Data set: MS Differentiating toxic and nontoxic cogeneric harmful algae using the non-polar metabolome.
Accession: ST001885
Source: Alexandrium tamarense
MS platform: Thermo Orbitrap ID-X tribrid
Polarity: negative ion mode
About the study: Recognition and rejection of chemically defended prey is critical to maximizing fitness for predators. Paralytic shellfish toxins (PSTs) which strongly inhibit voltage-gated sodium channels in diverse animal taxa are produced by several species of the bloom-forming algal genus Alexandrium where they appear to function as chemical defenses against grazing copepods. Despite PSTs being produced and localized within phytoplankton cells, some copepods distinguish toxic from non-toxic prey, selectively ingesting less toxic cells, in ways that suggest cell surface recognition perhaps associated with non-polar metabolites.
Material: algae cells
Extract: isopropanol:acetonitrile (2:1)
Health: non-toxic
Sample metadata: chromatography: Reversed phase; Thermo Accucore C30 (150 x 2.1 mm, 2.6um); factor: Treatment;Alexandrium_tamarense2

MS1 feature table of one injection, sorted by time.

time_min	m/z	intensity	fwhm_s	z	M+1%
2.28	835.441	1.1e5	4	-	-
2.29	839.564	2.0e5	4	-	-
2.29	785.462	1.9e5	4	1	41
2.29	631.319	1.9e5	4	-	-
2.29	755.382	1.8e5	3	2	106
2.29	702.480	1.6e5	4	-	-
2.29	569.022	1.1e5	4	-	-
2.29	552.437	1.0e5	4	-	-
2.30	525.417	5.5e5	14	1	32
2.30	729.491	3.4e5	4	1	52
2.30	596.380	3.0e5	4	1	28
2.30	672.388	2.8e5	4	-	-
2.30	593.346	2.7e5	3	-	-
2.30	897.534	2.6e5	4	1	56
2.30	523.402	2.5e5	14	-	-
2.30	541.412	2.3e5	5	-	-
2.30	710.358	2.1e5	4	-	-
2.30	684.388	1.7e5	3	-	-
2.30	824.499	1.3e5	2	-	-
2.30	540.436	1.1e5	7	-	-
2.30	711.505	1.1e5	3	-	-
2.30	419.032	1.1e5	32	-	-
2.31	741.354	5.1e5	3	1	32
2.31	873.504	4.9e5	5	-	-
2.31	761.461	4.5e5	3	1	50
2.31	471.333	2.8e5	5	-	-
2.31	437.364	2.7e5	14	1	35
2.31	409.263	2.6e5	3	-	-
2.31	379.234	2.3e5	3	-	-
2.31	1485.982	2.3e5	3	1	91
2.31	524.360	2.1e5	6	-	-
2.31	586.351	2.1e5	3	-	-
2.31	953.146	2.0e5	3	-	-
2.31	509.362	1.9e5	3	-	-
2.31	637.468	1.7e5	15	-	-
2.31	751.443	1.6e5	10	-	-
2.31	467.350	1.5e5	2	-	-
2.31	897.445	1.5e5	4	-	-
2.31	555.426	1.5e5	10	-	-
2.31	625.468	1.4e5	20	-	-
2.31	718.475	1.4e5	4	-	-
2.31	733.392	1.4e5	4	-	-
2.31	1067.124	1.4e5	3	-	-
2.31	692.414	1.3e5	6	-	-
2.31	719.437	1.3e5	8	-	-
2.31	769.454	1.2e5	12	-	-
2.31	519.027	1.1e5	4	-	-
2.31	399.009	1.1e5	9	-	-
2.31	156.066	1.0e5	31	-	-
2.31	409.278	1.0e5	2	-	-
2.32	887.483	6.1e5	5	1	60
2.32	643.421	4.0e5	3	1	39
2.32	455.375	2.8e5	11	-	-
2.32	519.370	2.8e5	3	-	-
2.32	781.436	2.7e5	4	1	71
2.32	655.474	2.7e5	3	-	-
2.32	591.357	2.7e5	3	-	-
2.32	449.312	2.5e5	3	-	-
2.32	502.376	2.5e5	3	-	-
2.32	421.309	2.2e5	3	-	-
2.32	630.383	2.2e5	4	-	-
2.32	449.364	2.2e5	3	-	-
2.32	789.493	2.1e5	3	-	-
2.32	453.290	2.0e5	2	-	-
2.32	428.159	2.0e5	3	-	-
2.32	1025.489	2.0e5	8	-	-
2.32	714.462	2.0e5	2	-	-
2.32	437.258	1.9e5	2	-	-
2.32	717.425	1.8e5	4	-	-
2.32	373.296	1.8e5	3	-	-
2.32	989.549	1.7e5	7	-	-
2.32	804.467	1.7e5	6	-	-
2.32	655.443	1.5e5	4	-	-
2.32	799.465	1.4e5	4	-	-
2.32	328.127	1.3e5	4	-	-
2.32	582.445	1.2e5	6	-	-
2.32	777.457	1.2e5	5	-	-
2.32	655.388	1.2e5	5	-	-
2.32	487.020	1.2e5	64	-	-
2.32	325.132	1.1e5	3	-	-
2.32	351.008	1.1e5	4	-	-
2.32	885.467	1.1e5	7	-	-
2.32	535.402	1.0e5	12	-	-
2.32	481.013	1.0e5	6	-	-
2.33	1020.562	6.3e5	10	1	47
2.33	962.932	6.1e5	5	1	26
2.33	877.499	5.5e5	4	1	44
2.33	757.436	3.9e5	8	1	63
2.33	231.932	3.2e5	5	-	-
2.33	767.462	2.6e5	3	-	-
2.33	890.564	2.5e5	11	1	59
2.33	1088.956	2.0e5	5	-	-
2.33	512.360	1.9e5	3	-	-
2.33	1665.958	1.5e5	14	-	-
2.33	361.251	1.5e5	4	-	-
2.33	204.989	1.3e5	7	-	-
2.33	433.012	1.1e5	5	-	-
2.34	168.836	6.2e5	2	-	-
2.34	172.830	5.2e5	4	-	-
2.34	931.471	2.8e5	4	1	51
2.34	777.446	2.6e5	8	1	50
2.34	619.361	1.8e5	3	-	-
2.34	882.538	1.6e5	2	-	-
2.34	819.469	1.4e5	8	-	-
2.34	387.026	1.0e5	73	-	-
2.34	667.479	9.6e4	22	-	-
2.35	961.532	3.3e5	3	1	40
2.35	174.829	3.2e5	3	-	-
2.35	653.427	1.7e5	14	-	-
2.35	657.404	1.6e5	10	-	-
2.35	927.544	1.4e5	3	-	-
2.35	855.559	1.4e5	12	-	-
2.35	794.445	1.3e5	3	-	-
2.35	667.421	1.0e5	3	-	-
2.35	697.454	1.0e5	4	-	-
2.35	691.409	9.8e4	3	-	-
2.36	1037.565	6.6e5	3	1	67
2.36	954.632	2.2e5	3	1	75
2.36	415.307	2.2e5	3	-	-
2.36	940.579	1.8e5	3	-	-
2.36	707.546	1.8e5	4	-	-
2.36	651.339	1.6e5	4	-	-
2.37	403.267	4.5e5	8	-	-
2.37	916.561	2.5e5	2	-	-
2.37	537.417	2.2e5	17	-	-
2.37	967.161	1.9e5	2	-	-
2.37	525.344	1.7e5	7	-	-
2.37	908.575	1.5e5	7	-	-
2.37	402.271	1.5e5	3	-	-
2.37	456.378	1.3e5	6	-	-
2.38	497.349	4.1e5	4	-	-
2.38	669.377	3.5e5	6	-	-
2.38	837.548	2.6e5	9	-	-
2.38	915.577	1.9e5	3	-	-
2.38	651.352	1.7e5	3	-	-
2.38	711.505	1.7e5	5	-	-
2.38	437.268	1.5e5	6	-	-
2.39	553.389	5.3e5	3	-	-
2.39	765.446	4.7e5	3	-	-
2.39	687.393	4.4e5	3	-	-
2.39	856.579	4.4e5	5	1	65
2.39	598.328	4.3e5	3	-	-
2.39	421.275	4.3e5	4	-	-
2.39	853.543	4.0e5	4	1	42
2.39	905.494	3.9e5	4	1	36
2.39	465.336	3.8e5	3	-	-
2.39	443.302	3.7e5	3	-	-
2.39	793.442	3.5e5	4	-	-
2.39	427.201	3.2e5	4	-	-
2.39	803.473	2.4e5	6	-	-
2.39	653.463	2.2e5	4	-	-
2.39	327.290	2.0e5	4	-	-
2.39	645.377	1.7e5	2	-	-
2.39	665.463	1.7e5	4	-	-
2.39	682.349	1.6e5	3	-	-
2.39	753.403	1.5e5	4	-	-
2.39	653.500	1.4e5	7	-	-
2.39	428.270	1.0e5	8	-	-
2.40	618.377	6.2e5	3	1	22
2.40	787.427	6.2e5	3	1	50
2.40	805.488	6.2e5	4	1	51
2.40	787.477	6.0e5	4	1	53
2.40	643.338	5.7e5	3	1	47
2.40	855.490	5.5e5	7	1	57
2.40	857.505	5.5e5	3	-	-
2.40	553.449	5.5e5	5	1	44
2.40	842.491	5.5e5	3	1	42
2.40	509.362	5.2e5	3	-	-
2.40	675.425	5.1e5	3	2	60
2.40	785.427	4.9e5	3	-	-
2.40	369.301	4.7e5	6	-	-
2.40	453.359	4.7e5	4	-	-
2.40	881.450	4.5e5	3	1	44
2.40	885.570	4.3e5	3	1	56
2.40	465.396	4.2e5	9	1	42
2.40	784.427	4.0e5	4	-	-
2.40	709.435	3.9e5	6	-	-
2.40	767.441	3.9e5	6	1	42
2.40	609.473	3.9e5	6	-	-
2.40	759.451	3.8e5	4	-	-
2.40	507.406	3.8e5	5	-	-
2.40	760.455	3.7e5	3	-	-
2.40	757.420	3.7e5	3	1	69
2.40	581.442	3.5e5	11	-	-
2.40	455.411	3.5e5	4	-	-
2.40	911.549	3.4e5	9	1	62
2.40	826.446	3.3e5	4	1	60
2.40	685.466	3.2e5	3	-	-
2.40	585.364	3.0e5	4	-	-
2.40	997.811	3.0e5	2	-	-
2.40	781.478	2.9e5	3	-	-
2.40	843.428	2.8e5	4	-	-
2.40	623.489	2.8e5	6	-	-
2.40	899.549	2.8e5	5	1	63
2.40	611.452	2.8e5	3	-	-
2.40	483.370	2.7e5	4	-	-
2.40	524.360	2.7e5	3	-	-
2.40	607.361	2.7e5	2	-	-
2.40	413.247	2.6e5	2	-	-
2.40	595.457	2.6e5	7	-	-
